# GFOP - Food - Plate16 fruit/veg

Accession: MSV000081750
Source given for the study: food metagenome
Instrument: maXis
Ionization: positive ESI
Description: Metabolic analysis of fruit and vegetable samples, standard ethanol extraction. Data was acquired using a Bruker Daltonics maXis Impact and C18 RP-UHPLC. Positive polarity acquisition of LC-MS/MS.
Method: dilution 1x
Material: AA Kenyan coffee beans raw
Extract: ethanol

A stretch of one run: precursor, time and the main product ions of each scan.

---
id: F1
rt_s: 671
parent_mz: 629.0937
MZ: [629.0942, 389.2479, 563.3825, 438.2841, 467.3141, 447.2847, 505.3328, 506.3351, 554.3593]
ab: [1000, 57, 54, 53, 41, 39, 35, 35, 35]

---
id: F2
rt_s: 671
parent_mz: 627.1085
MZ: [624.0330, 625.0388, 542.0126, 623.0365, 338.1122, 623.9249, 621.4232]
ab: [1000, 149, 80, 68, 42, 41, 41]

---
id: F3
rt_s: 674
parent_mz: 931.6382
MZ: [931.6417, 621.4193, 563.3780, 737.5060, 505.3370, 795.5423, 186.1256, 853.5822, 117.0932, 447.2936]
ab: [1000, 36, 35, 32, 31, 31, 27, 27, 25, 22]

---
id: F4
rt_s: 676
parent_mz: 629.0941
MZ: [629.0938, 340.1946, 447.2874, 281.1860, 342.1890, 409.2628, 298.1940, 620.3674, 389.2502, 380.2452]
ab: [1000, 83, 56, 48, 46, 43, 38, 36, 32, 30]

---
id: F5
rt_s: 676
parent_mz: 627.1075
MZ: [624.0318, 342.1924, 620.3726, 623.0300, 624.3718, 280.1841, 487.3211, 281.1860, 542.0121, 313.1976]
ab: [1000, 94, 79, 74, 70, 65, 65, 60, 59, 58]

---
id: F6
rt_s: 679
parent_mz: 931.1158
MZ: [931.1183, 533.3270, 591.3654, 707.4567, 765.4969, 881.5784, 649.4125, 417.2460, 928.6431, 475.2876]
ab: [1000, 74, 55, 46, 46, 45, 41, 38, 37, 36]

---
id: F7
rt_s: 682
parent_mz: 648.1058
MZ: [648.1049, 438.2880, 337.1065, 467.3097, 621.4189, 380.2475, 646.5448]
ab: [1000, 62, 53, 51, 51, 50, 48]

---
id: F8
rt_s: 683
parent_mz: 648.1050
MZ: [648.1053, 389.2496, 621.4216, 645.4973, 505.3381, 467.3082, 342.2147]
ab: [1000, 54, 47, 47, 46, 36, 35]

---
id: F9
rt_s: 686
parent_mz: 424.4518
MZ: [424.4510, 200.1999, 172.1707, 256.2630, 228.2305, 284.2962, 257.2654, 201.2035, 102.0918, 285.2944]
ab: [1000, 114, 34, 27, 18, 11, 9, 7, 6, 6]

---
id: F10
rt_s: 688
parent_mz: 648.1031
MZ: [648.1049, 447.2948, 467.3117, 380.2474, 563.3794, 438.2794, 389.2521, 409.2592, 621.4166, 438.7877]
ab: [1000, 32, 32, 31, 29, 28, 25, 24, 22, 21]

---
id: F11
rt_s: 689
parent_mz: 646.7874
MZ: [438.2892, 467.3107, 409.2674, 389.2453, 380.2459, 417.2504, 409.7704, 351.7237, 505.3289, 621.4155]
ab: [1000, 633, 616, 598, 473, 459, 424, 402, 377, 366]

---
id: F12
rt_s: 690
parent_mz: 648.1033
MZ: [648.1040, 632.4205, 447.2915, 409.2655, 467.3107, 505.3293, 621.4234, 438.2890, 117.0893, 215.1426]
ab: [1000, 33, 27, 24, 22, 21, 20, 18, 17, 16]
